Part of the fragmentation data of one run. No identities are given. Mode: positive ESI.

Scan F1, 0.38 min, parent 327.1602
{[163.070,4]; [164.912,4]; [183.082,5]; [187.043,4]; [205.966,4]; [210.063,5]; [217.054,5]; [239.069,6]; [253.082,8]; [255.066,8]; [259.104,5]; [271.096,18]; [272.104,7]; [285.116,19]; [287.974,4]; [297.114,18]; [298.114,6]; [327.161,100]}

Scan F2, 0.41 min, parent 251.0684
{[84.042,13]; [137.047,13]; [156.036,16]; [170.036,14]; [177.995,12]; [186.026,32]; [200.994,15]; [203.024,14]; [204.030,23]; [204.079,17]; [206.009,15]; [220.043,14]; [230.031,14]; [234.958,21]; [240.006,13]; [241.076,13]; [249.061,16]; [251.065,100]}

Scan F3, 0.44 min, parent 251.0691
{[120.099,7]; [122.025,5]; [127.039,4]; [130.048,4]; [136.065,5]; [152.955,12]; [154.939,8]; [171.003,5]; [186.942,4]; [207.991,5]; [211.013,5]; [229.088,10]; [230.929,5]; [232.852,6]; [234.957,14]; [236.025,5]; [239.037,9]; [251.069,100]}

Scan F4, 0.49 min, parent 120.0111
{[96.997,13]; [120.012,100]}

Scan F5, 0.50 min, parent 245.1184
{[99.045,8]; [121.031,7]; [142.960,9]; [145.028,8]; [145.074,7]; [164.985,9]; [175.012,8]; [175.038,12]; [186.058,11]; [188.074,9]; [189.001,8]; [189.055,39]; [199.109,10]; [203.039,8]; [215.104,9]; [228.209,11]; [229.087,100]; [245.119,81]}

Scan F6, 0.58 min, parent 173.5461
{[120.981,6]; [122.016,8]; [128.026,11]; [129.051,6]; [130.004,6]; [132.008,7]; [133.019,19]; [133.978,11]; [137.030,19]; [139.001,7]; [143.001,16]; [150.018,35]; [158.997,8]; [160.908,10]; [161.013,7]; [162.035,39]; [170.046,11]; [171.040,100]}

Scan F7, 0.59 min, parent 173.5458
{[84.961,11]; [85.027,9]; [104.011,9]; [111.126,13]; [127.071,13]; [128.025,11]; [131.968,10]; [132.891,15]; [147.000,11]; [150.013,33]; [152.037,14]; [156.959,8]; [157.036,13]; [159.000,8]; [160.191,15]; [162.017,12]; [162.040,35]; [171.043,100]}

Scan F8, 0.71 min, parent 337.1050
{[151.044,7]; [158.074,7]; [160.062,6]; [164.945,7]; [191.143,7]; [203.009,8]; [210.054,7]; [220.067,7]; [236.994,7]; [299.899,9]; [312.932,6]; [313.929,7]; [316.894,6]; [319.194,6]; [329.086,8]; [335.070,6]; [335.132,7]; [337.109,100]}

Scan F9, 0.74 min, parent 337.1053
{[135.120,6]; [161.981,8]; [163.148,14]; [168.920,7]; [196.062,6]; [197.009,9]; [203.177,8]; [222.849,7]; [227.030,6]; [249.016,7]; [257.931,10]; [265.917,9]; [285.921,8]; [290.903,9]; [294.925,7]; [300.860,6]; [328.897,10]; [337.107,100]}

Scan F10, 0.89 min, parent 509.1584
{[177.062,12]; [184.982,5]; [242.866,7]; [251.069,37]; [254.007,6]; [269.076,11]; [280.717,6]; [281.078,100]; [282.086,6]; [299.060,5]; [299.090,22]; [322.096,6]; [331.355,5]; [339.967,7]; [359.961,6]; [424.513,5]; [429.771,5]; [433.753,6]}

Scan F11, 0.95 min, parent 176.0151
{[141.987,19]; [150.072,19]; [151.957,14]; [156.962,100]; [158.005,81]; [158.966,30]; [159.034,43]; [168.030,20]; [168.967,19]}

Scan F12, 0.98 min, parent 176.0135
{[96.996,25]; [106.993,100]; [125.005,23]; [132.004,30]; [132.038,47]; [132.078,33]; [133.982,37]; [137.027,30]; [139.026,44]; [141.958,29]; [147.028,31]; [150.017,27]; [156.981,27]; [158.004,95]; [158.965,21]; [174.138,26]; [176.017,75]}

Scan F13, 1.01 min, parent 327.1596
{[97.032,5]; [163.103,7]; [177.049,7]; [196.000,6]; [203.039,5]; [213.043,6]; [239.073,31]; [240.079,6]; [241.034,5]; [256.087,8]; [257.111,6]; [259.098,9]; [271.096,16]; [272.103,7]; [285.120,17]; [286.115,6]; [297.113,8]; [327.161,100]}

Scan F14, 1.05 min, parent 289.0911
{[127.023,9]; [132.977,14]; [177.002,10]; [186.941,16]; [189.052,16]; [191.061,14]; [197.994,14]; [229.091,48]; [243.037,10]; [245.113,13]; [251.075,35]; [262.944,12]; [264.912,10]; [269.066,10]; [276.302,11]; [286.975,10]; [287.110,12]; [289.090,100]}

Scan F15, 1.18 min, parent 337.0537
{[105.034,4]; [127.024,1]; [164.064,1]; [187.026,1]; [215.008,2]; [215.035,1]; [222.063,1]; [231.052,1]; [233.128,1]; [263.003,1]; [271.001,1]; [284.886,1]; [303.038,1]; [316.089,1]; [319.050,1]; [328.051,1]; [335.066,1]; [337.055,100]}

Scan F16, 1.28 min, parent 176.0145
{[106.992,44]; [118.067,62]; [132.005,49]; [138.951,100]; [153.018,62]; [161.035,82]}

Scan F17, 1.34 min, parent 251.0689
{[86.096,12]; [117.033,9]; [121.099,12]; [123.117,9]; [127.035,9]; [128.069,10]; [147.027,10]; [149.053,9]; [153.966,12]; [205.004,9]; [207.018,13]; [211.038,18]; [229.101,15]; [237.025,17]; [239.086,13]; [241.071,12]; [249.161,10]; [251.070,100]}

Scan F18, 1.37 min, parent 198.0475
{[109.101,9]; [111.084,13]; [114.966,19]; [129.992,9]; [134.984,13]; [138.964,11]; [155.049,17]; [156.959,9]; [174.975,100]; [176.026,16]; [176.053,15]; [176.804,6]; [176.968,13]; [185.049,14]; [192.994,21]; [194.998,15]; [198.046,17]}

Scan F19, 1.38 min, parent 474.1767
{[85.027,17]; [105.036,19]; [132.041,16]; [140.085,13]; [175.039,13]; [190.056,12]; [229.087,74]; [259.119,24]; [285.109,17]; [315.057,14]; [345.060,13]; [345.132,96]; [346.092,12]; [346.138,24]; [385.077,15]; [471.153,18]; [472.146,14]; [474.177,100]}

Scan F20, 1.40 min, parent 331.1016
{[105.034,54]; [123.045,9]; [147.032,5]; [149.060,5]; [175.076,5]; [177.054,14]; [191.071,9]; [195.069,6]; [203.075,11]; [221.083,11]; [251.088,10]; [279.075,5]; [297.058,11]; [311.078,7]; [311.116,33]; [312.124,6]; [313.115,5]; [331.102,100]}

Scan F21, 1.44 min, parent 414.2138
{[105.033,7]; [121.065,56]; [122.072,6]; [136.061,13]; [145.030,9]; [145.054,13]; [147.046,6]; [151.040,7]; [152.109,28]; [153.045,7]; [174.079,6]; [177.054,8]; [268.132,6]; [290.306,6]; [295.018,8]; [396.203,8]; [412.092,10]; [414.216,100]}

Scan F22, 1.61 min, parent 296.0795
{[98.123,9]; [105.033,100]; [112.989,8]; [124.989,7]; [131.003,7]; [157.885,14]; [163.041,50]; [164.043,19]; [200.044,11]; [235.109,8]; [245.064,8]; [246.047,9]; [265.058,10]; [272.928,8]; [273.064,54]; [274.974,8]; [283.089,10]; [284.079,8]}

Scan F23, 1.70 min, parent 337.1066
{[86.098,9]; [97.029,11]; [127.043,15]; [131.001,10]; [133.062,9]; [145.029,9]; [159.101,8]; [163.028,8]; [163.150,7]; [177.053,28]; [217.095,8]; [222.024,8]; [237.037,8]; [238.107,7]; [248.971,8]; [286.128,9]; [319.062,10]; [337.102,100]}

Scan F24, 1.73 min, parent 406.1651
{[116.018,9]; [145.030,21]; [156.083,4]; [159.084,9]; [162.023,28]; [174.093,4]; [177.055,100]; [178.061,6]; [179.050,5]; [199.037,6]; [233.028,9]; [259.112,31]; [260.113,5]; [262.109,14]; [277.117,4]; [279.137,18]; [331.134,6]; [406.162,34]}

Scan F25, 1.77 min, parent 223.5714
{[124.991,12]; [159.115,6]; [160.039,5]; [169.041,43]; [176.980,6]; [178.052,29]; [179.048,8]; [180.056,7]; [182.997,5]; [189.063,7]; [203.020,8]; [203.067,5]; [203.220,5]; [211.072,5]; [212.063,100]; [221.034,5]; [221.071,10]; [222.053,6]}

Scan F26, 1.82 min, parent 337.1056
{[85.031,13]; [112.995,7]; [165.085,6]; [173.020,7]; [176.070,100]; [177.072,8]; [201.014,8]; [207.064,9]; [229.082,7]; [254.041,9]; [255.083,7]; [263.045,7]; [267.036,7]; [317.111,7]; [324.098,7]; [335.057,10]; [335.122,10]; [337.109,66]}

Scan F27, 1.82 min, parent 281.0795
{[95.086,13]; [109.032,11]; [116.967,10]; [129.069,11]; [155.031,10]; [161.016,14]; [197.048,11]; [203.026,10]; [205.079,14]; [207.081,13]; [220.912,11]; [238.048,11]; [239.924,11]; [248.071,10]; [257.120,12]; [261.102,13]; [271.046,15]; [281.075,100]}

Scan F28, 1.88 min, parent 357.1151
{[108.086,10]; [118.005,11]; [135.067,11]; [137.058,12]; [179.073,11]; [191.072,11]; [192.057,13]; [197.118,97]; [218.008,12]; [218.083,15]; [287.036,11]; [311.034,11]; [313.125,14]; [320.060,12]; [328.050,11]; [342.221,10]; [345.089,15]; [357.119,100]}

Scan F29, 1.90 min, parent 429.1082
{[171.031,7]; [189.047,6]; [235.100,14]; [241.041,7]; [253.112,27]; [271.124,54]; [272.125,13]; [279.092,10]; [295.125,5]; [297.099,26]; [298.112,7]; [313.133,13]; [315.113,100]; [316.117,10]; [333.115,14]; [357.125,7]; [401.113,9]; [429.107,10]}

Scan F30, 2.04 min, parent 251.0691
{[75.015,5]; [85.030,6]; [98.974,6]; [120.082,69]; [121.082,6]; [128.051,6]; [146.061,12]; [148.040,6]; [166.091,5]; [188.069,28]; [189.081,5]; [192.015,5]; [192.070,11]; [206.082,100]; [207.085,8]; [234.073,5]; [234.942,18]; [251.073,21]}

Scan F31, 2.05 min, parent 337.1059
{[100.048,7]; [165.089,7]; [189.036,6]; [209.063,6]; [222.048,9]; [226.072,7]; [229.046,8]; [238.073,10]; [238.940,6]; [249.103,8]; [266.056,6]; [273.097,7]; [307.013,7]; [312.936,12]; [326.059,19]; [330.072,6]; [335.068,14]; [337.105,100]}

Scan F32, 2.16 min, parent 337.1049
{[147.047,15]; [166.054,7]; [177.054,9]; [193.010,7]; [194.029,8]; [269.077,14]; [271.019,7]; [286.069,8]; [291.036,8]; [295.082,18]; [305.081,9]; [319.099,7]; [321.131,8]; [325.089,7]; [327.902,9]; [330.935,8]; [335.077,10]; [337.106,100]}

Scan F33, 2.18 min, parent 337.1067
{[109.106,8]; [145.032,9]; [152.085,8]; [213.169,7]; [217.099,10]; [222.081,8]; [224.037,9]; [250.065,9]; [254.026,7]; [283.714,9]; [294.918,16]; [304.109,7]; [306.075,9]; [311.032,8]; [312.932,15]; [315.085,11]; [317.072,17]; [337.105,100]}

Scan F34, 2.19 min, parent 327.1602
{[128.067,7]; [197.012,8]; [219.018,7]; [228.044,7]; [239.071,13]; [241.050,16]; [243.101,7]; [255.068,16]; [256.074,7]; [259.096,16]; [269.114,7]; [271.099,30]; [280.191,7]; [296.965,9]; [297.115,20]; [298.118,11]; [304.069,8]; [327.163,100]}

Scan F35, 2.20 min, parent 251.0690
{[93.070,6]; [107.086,8]; [140.142,7]; [147.046,6]; [156.915,8]; [157.077,8]; [158.996,12]; [162.094,9]; [163.074,8]; [177.075,8]; [184.969,10]; [216.944,7]; [229.997,6]; [234.941,8]; [238.033,8]; [239.032,6]; [248.805,7]; [251.068,100]}

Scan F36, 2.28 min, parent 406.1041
{[85.027,31]; [153.020,46]; [177.014,19]; [186.024,18]; [229.085,19]; [237.036,13]; [243.022,13]; [261.056,22]; [303.084,16]; [331.036,13]; [346.141,15]; [359.043,16]; [363.064,13]; [377.060,24]; [378.049,16]; [395.061,43]; [403.072,14]; [406.103,100]}

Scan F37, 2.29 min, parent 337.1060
{[85.027,19]; [103.038,25]; [169.052,9]; [203.031,8]; [205.031,8]; [219.021,11]; [252.043,8]; [266.045,65]; [275.053,13]; [287.107,9]; [294.921,16]; [295.064,15]; [312.928,8]; [313.061,12]; [326.069,54]; [335.072,9]; [335.100,11]; [337.106,100]}

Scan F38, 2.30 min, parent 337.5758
{[103.040,45]; [116.987,26]; [165.060,20]; [205.090,22]; [207.017,25]; [217.136,20]; [254.053,37]; [266.048,100]; [281.055,26]; [283.060,22]; [285.077,27]; [294.900,20]; [295.111,29]; [313.071,22]; [317.061,49]; [317.256,25]; [326.069,98]; [327.065,22]}

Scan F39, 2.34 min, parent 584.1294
{[283.061,13]; [313.071,33]; [314.078,12]; [337.068,8]; [369.029,27]; [387.042,41]; [388.042,10]; [399.038,15]; [405.049,38]; [433.113,15]; [437.081,22]; [455.097,28]; [456.104,9]; [489.072,9]; [518.110,17]; [518.613,11]; [565.155,12]; [584.131,100]}

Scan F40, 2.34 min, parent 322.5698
{[98.975,24]; [145.049,11]; [171.001,11]; [190.995,10]; [230.036,11]; [245.043,41]; [246.045,35]; [254.043,20]; [266.039,13]; [272.044,11]; [278.059,10]; [281.074,29]; [283.055,14]; [302.059,19]; [311.062,70]; [313.071,15]; [314.081,12]; [320.069,100]}

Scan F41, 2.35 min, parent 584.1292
{[283.063,9]; [284.066,6]; [313.072,28]; [314.078,6]; [369.028,11]; [387.038,24]; [397.093,8]; [405.048,17]; [415.102,9]; [417.052,9]; [433.114,12]; [435.123,6]; [437.083,13]; [455.098,24]; [518.112,10]; [565.147,7]; [581.165,6]; [584.128,100]}

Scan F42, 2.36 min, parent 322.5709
{[147.044,9]; [209.035,9]; [221.028,14]; [236.035,8]; [245.037,16]; [254.046,24]; [270.049,9]; [272.237,8]; [276.084,9]; [281.078,16]; [295.062,9]; [299.086,8]; [307.861,8]; [311.061,37]; [313.071,34]; [314.075,8]; [320.064,100]; [321.069,12]}

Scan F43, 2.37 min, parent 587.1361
{[283.057,4]; [284.065,6]; [311.072,5]; [313.070,23]; [314.070,6]; [345.027,6]; [387.043,7]; [399.041,5]; [405.054,8]; [433.109,9]; [437.088,5]; [455.097,15]; [467.089,5]; [489.067,7]; [584.130,25]; [584.637,20]; [585.131,15]; [587.141,100]}

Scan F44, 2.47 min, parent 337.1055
{[101.048,5]; [175.042,6]; [177.060,8]; [199.152,8]; [207.062,7]; [268.050,6]; [271.075,7]; [277.070,6]; [281.103,6]; [286.731,7]; [287.056,52]; [288.065,11]; [308.089,6]; [315.087,6]; [319.077,7]; [327.049,6]; [335.066,8]; [337.106,100]}

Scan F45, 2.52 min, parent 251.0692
{[93.068,11]; [107.088,10]; [120.082,8]; [121.101,7]; [127.038,15]; [127.072,9]; [128.072,11]; [166.182,9]; [174.966,7]; [175.080,10]; [187.025,12]; [211.093,8]; [218.053,9]; [228.999,9]; [229.078,9]; [230.041,8]; [234.945,13]; [251.067,100]}

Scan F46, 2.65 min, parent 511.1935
{[123.080,9]; [124.043,9]; [145.918,8]; [163.080,12]; [171.117,11]; [177.057,10]; [215.027,9]; [221.091,8]; [251.064,9]; [251.125,12]; [281.081,100]; [282.085,15]; [299.083,22]; [313.140,8]; [348.078,10]; [367.145,15]; [471.208,9]; [511.197,90]}

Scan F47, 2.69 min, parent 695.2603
{[263.099,18]; [281.108,59]; [299.119,100]; [300.124,14]; [317.129,68]; [323.117,12]; [341.126,11]; [367.112,21]; [385.117,25]; [403.128,41]; [471.120,27]; [487.239,12]; [489.132,16]; [505.246,31]; [523.255,24]; [591.254,20]; [609.258,19]; [695.256,38]}

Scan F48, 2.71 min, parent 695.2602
{[85.033,21]; [178.989,26]; [207.065,70]; [271.063,46]; [281.105,46]; [299.121,100]; [300.118,32]; [317.131,42]; [337.119,23]; [367.101,34]; [369.114,23]; [385.115,25]; [403.126,22]; [471.121,41]; [489.124,26]; [579.169,33]; [591.247,40]; [693.242,44]}

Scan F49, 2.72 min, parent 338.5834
{[102.004,21]; [133.070,13]; [153.022,15]; [156.100,13]; [161.152,14]; [173.014,12]; [177.009,23]; [183.069,12]; [207.060,16]; [232.037,12]; [271.061,100]; [272.073,15]; [273.033,13]; [279.348,13]; [309.064,20]; [312.222,15]; [318.069,60]; [327.086,18]}

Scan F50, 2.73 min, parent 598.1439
{[129.057,8]; [207.068,7]; [271.060,100]; [272.012,9]; [272.066,12]; [287.048,8]; [303.062,9]; [303.082,12]; [327.014,10]; [337.106,33]; [339.134,8]; [345.031,13]; [363.043,20]; [433.112,10]; [435.134,8]; [579.174,20]; [596.250,7]; [598.139,18]}

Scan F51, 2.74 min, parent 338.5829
{[147.039,20]; [157.004,20]; [196.033,24]; [207.124,37]; [218.998,23]; [227.099,18]; [238.943,26]; [240.123,23]; [251.075,19]; [271.062,100]; [278.084,20]; [291.897,20]; [306.094,37]; [315.107,22]; [318.062,20]; [325.143,20]; [327.079,38]; [336.108,22]}

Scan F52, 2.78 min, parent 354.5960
{[143.005,11]; [153.023,9]; [177.055,34]; [203.023,9]; [217.040,8]; [237.026,17]; [258.052,13]; [301.073,13]; [303.092,38]; [304.090,13]; [325.078,57]; [332.103,7]; [333.079,13]; [334.081,51]; [335.087,14]; [343.088,100]; [344.025,11]; [344.090,11]}

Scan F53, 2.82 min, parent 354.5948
{[124.997,9]; [153.020,44]; [177.054,18]; [195.022,10]; [201.062,10]; [203.022,10]; [237.033,18]; [253.062,11]; [269.036,10]; [290.261,10]; [301.070,12]; [303.087,40]; [315.965,10]; [325.034,10]; [325.076,28]; [334.079,24]; [343.088,100]; [343.796,11]}

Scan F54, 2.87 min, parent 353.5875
{[158.968,12]; [177.055,15]; [182.121,11]; [185.010,15]; [229.085,11]; [230.068,10]; [243.053,11]; [246.110,12]; [247.106,14]; [258.051,27]; [301.072,100]; [302.077,40]; [314.057,10]; [324.066,22]; [329.099,13]; [333.068,17]; [342.078,38]; [351.109,11]}

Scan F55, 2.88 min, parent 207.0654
{[84.956,5]; [136.053,6]; [137.085,4]; [144.003,7]; [147.028,3]; [151.073,12]; [156.977,11]; [157.044,5]; [160.076,4]; [160.994,4]; [163.038,3]; [175.044,8]; [178.068,6]; [179.069,13]; [184.977,7]; [191.031,8]; [197.134,5]; [207.067,100]}

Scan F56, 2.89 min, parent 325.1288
{[133.104,29]; [137.056,29]; [147.040,40]; [162.101,43]; [175.112,47]; [179.109,48]; [191.028,26]; [195.011,29]; [204.112,48]; [221.119,98]; [236.972,29]; [238.110,31]; [239.070,44]; [271.103,29]; [282.087,100]; [285.115,47]; [297.114,34]; [303.082,36]}

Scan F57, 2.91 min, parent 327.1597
{[146.075,44]; [177.055,62]; [177.987,42]; [201.062,35]; [213.060,39]; [229.043,29]; [239.069,32]; [241.049,35]; [259.101,71]; [271.100,57]; [281.087,31]; [285.111,83]; [297.116,100]; [304.140,39]; [315.088,28]; [318.144,28]; [325.104,59]; [325.132,38]}

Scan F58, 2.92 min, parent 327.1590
{[145.018,5]; [147.110,4]; [163.065,4]; [177.052,6]; [207.070,6]; [217.045,10]; [223.088,5]; [225.086,5]; [239.071,7]; [259.110,4]; [264.922,5]; [271.097,7]; [278.084,4]; [285.112,8]; [297.109,10]; [317.074,4]; [325.065,6]; [327.162,100]}

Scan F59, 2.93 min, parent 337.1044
{[128.989,8]; [166.036,6]; [175.041,6]; [195.056,8]; [213.051,8]; [231.054,7]; [240.111,7]; [253.146,6]; [263.010,6]; [290.078,7]; [293.061,10]; [302.056,12]; [314.083,7]; [314.659,7]; [314.849,6]; [316.057,7]; [322.280,9]; [337.106,100]}

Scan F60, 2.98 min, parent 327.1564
{[137.095,9]; [149.060,17]; [189.063,9]; [205.125,17]; [211.075,13]; [217.049,9]; [223.141,9]; [225.059,13]; [239.067,14]; [257.074,9]; [259.096,10]; [271.102,29]; [285.114,25]; [286.114,8]; [297.114,14]; [321.154,8]; [325.173,8]; [327.159,100]}

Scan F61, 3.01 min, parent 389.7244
{[103.044,17]; [149.025,14]; [165.092,13]; [171.117,14]; [185.105,18]; [207.068,27]; [244.136,13]; [257.892,13]; [262.979,13]; [270.054,15]; [349.137,39]; [355.058,13]; [359.220,15]; [367.091,19]; [369.014,13]; [377.126,13]; [379.126,17]; [389.725,100]}

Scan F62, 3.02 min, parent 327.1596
{[129.056,8]; [149.030,8]; [156.037,9]; [178.128,7]; [212.084,7]; [213.055,15]; [227.079,11]; [228.058,9]; [239.077,23]; [241.050,10]; [250.229,8]; [271.097,32]; [285.115,28]; [286.116,7]; [297.116,8]; [298.111,7]; [320.104,8]; [327.161,100]}

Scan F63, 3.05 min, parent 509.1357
{[161.059,26]; [175.040,44]; [191.082,58]; [207.067,100]; [251.067,31]; [281.077,47]; [282.087,39]; [299.093,49]; [351.134,21]; [359.041,39]; [377.051,28]; [451.166,25]; [469.225,28]; [473.213,37]; [494.136,26]; [494.181,85]; [495.202,26]; [509.132,74]}

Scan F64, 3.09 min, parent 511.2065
{[177.056,20]; [191.082,15]; [199.032,6]; [207.105,6]; [245.084,9]; [245.124,6]; [251.074,9]; [269.078,8]; [281.080,45]; [282.085,6]; [289.110,7]; [299.095,15]; [307.129,11]; [389.178,11]; [451.173,17]; [494.175,100]; [495.188,19]; [496.185,7]}

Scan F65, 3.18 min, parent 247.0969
{[112.080,5]; [119.084,4]; [151.083,6]; [174.101,6]; [174.226,6]; [176.047,5]; [184.062,11]; [185.062,8]; [186.064,8]; [189.008,6]; [192.055,5]; [213.056,6]; [214.062,7]; [229.087,100]; [230.093,13]; [231.053,8]; [235.014,5]; [247.099,68]}

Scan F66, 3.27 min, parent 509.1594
{[104.994,9]; [145.031,22]; [153.129,9]; [177.056,74]; [178.062,9]; [229.080,8]; [251.067,33]; [259.102,10]; [269.075,16]; [281.079,100]; [282.084,17]; [299.090,48]; [300.096,10]; [337.053,14]; [507.164,9]; [507.222,14]; [507.511,8]; [507.589,8]}

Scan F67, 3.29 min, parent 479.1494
{[145.051,10]; [193.155,11]; [195.169,8]; [201.105,9]; [203.113,11]; [229.079,9]; [251.069,100]; [252.075,27]; [269.085,14]; [272.078,9]; [303.082,11]; [318.099,15]; [325.063,9]; [386.175,8]; [392.687,8]; [449.079,10]; [456.110,8]; [458.112,12]}

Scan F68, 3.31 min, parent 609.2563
{[137.060,2]; [147.045,9]; [175.040,21]; [177.049,3]; [183.077,2]; [207.066,100]; [208.070,13]; [301.068,10]; [303.087,10]; [307.267,5]; [349.137,7]; [351.112,3]; [369.116,18]; [370.124,6]; [487.198,2]; [572.342,2]; [606.225,2]; [607.164,4]}

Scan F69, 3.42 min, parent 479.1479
{[133.074,18]; [147.046,11]; [187.118,13]; [207.065,12]; [251.069,100]; [252.073,26]; [259.100,12]; [269.079,24]; [289.059,25]; [316.172,14]; [327.093,12]; [362.086,13]; [366.200,13]; [371.105,17]; [381.020,14]; [393.071,13]; [435.196,18]; [474.199,13]}

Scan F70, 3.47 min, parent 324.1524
{[123.118,39]; [124.054,26]; [149.124,27]; [168.064,32]; [194.070,30]; [237.032,34]; [239.037,28]; [254.214,42]; [259.092,34]; [271.095,35]; [281.076,87]; [300.139,65]; [303.051,31]; [306.144,100]; [314.143,48]; [315.145,53]; [320.654,27]; [321.725,31]}

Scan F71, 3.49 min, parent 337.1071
{[85.029,4]; [149.089,6]; [185.072,4]; [207.065,4]; [243.092,4]; [251.071,4]; [255.035,4]; [278.088,5]; [279.094,4]; [294.925,10]; [296.091,4]; [304.951,4]; [315.916,4]; [326.091,4]; [330.939,4]; [331.124,4]; [335.088,6]; [337.107,100]}

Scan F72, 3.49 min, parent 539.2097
{[109.027,3]; [167.037,5]; [229.086,5]; [253.134,4]; [281.081,5]; [282.082,4]; [321.145,3]; [391.933,3]; [435.166,15]; [451.494,5]; [453.174,83]; [454.180,15]; [498.494,6]; [507.494,9]; [510.232,3]; [519.000,6]; [536.190,3]; [539.210,100]}

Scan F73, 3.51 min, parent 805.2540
{[129.056,7]; [149.057,6]; [153.021,27]; [153.053,20]; [177.057,6]; [179.036,7]; [195.067,39]; [381.718,5]; [451.152,7]; [495.129,13]; [497.144,100]; [498.144,26]; [539.165,7]; [625.191,7]; [643.213,6]; [669.148,5]; [803.242,7]; [803.427,6]}

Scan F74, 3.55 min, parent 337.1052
{[81.031,11]; [145.001,11]; [148.128,10]; [175.037,9]; [208.922,11]; [259.097,11]; [267.181,13]; [280.182,10]; [286.874,10]; [294.085,9]; [305.062,10]; [308.116,10]; [312.925,10]; [313.270,9]; [314.929,12]; [325.110,10]; [330.117,9]; [337.105,100]}

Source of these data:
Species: Citrus sinensis
MS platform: maXis 4G
Preparation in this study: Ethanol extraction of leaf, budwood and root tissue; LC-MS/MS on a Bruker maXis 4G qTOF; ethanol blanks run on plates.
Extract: ethanol
Material: Leaf
Strain: Hamlin scion
Genotype: rootstock Swingle
Setting: orchard grove
Disease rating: 1
Study: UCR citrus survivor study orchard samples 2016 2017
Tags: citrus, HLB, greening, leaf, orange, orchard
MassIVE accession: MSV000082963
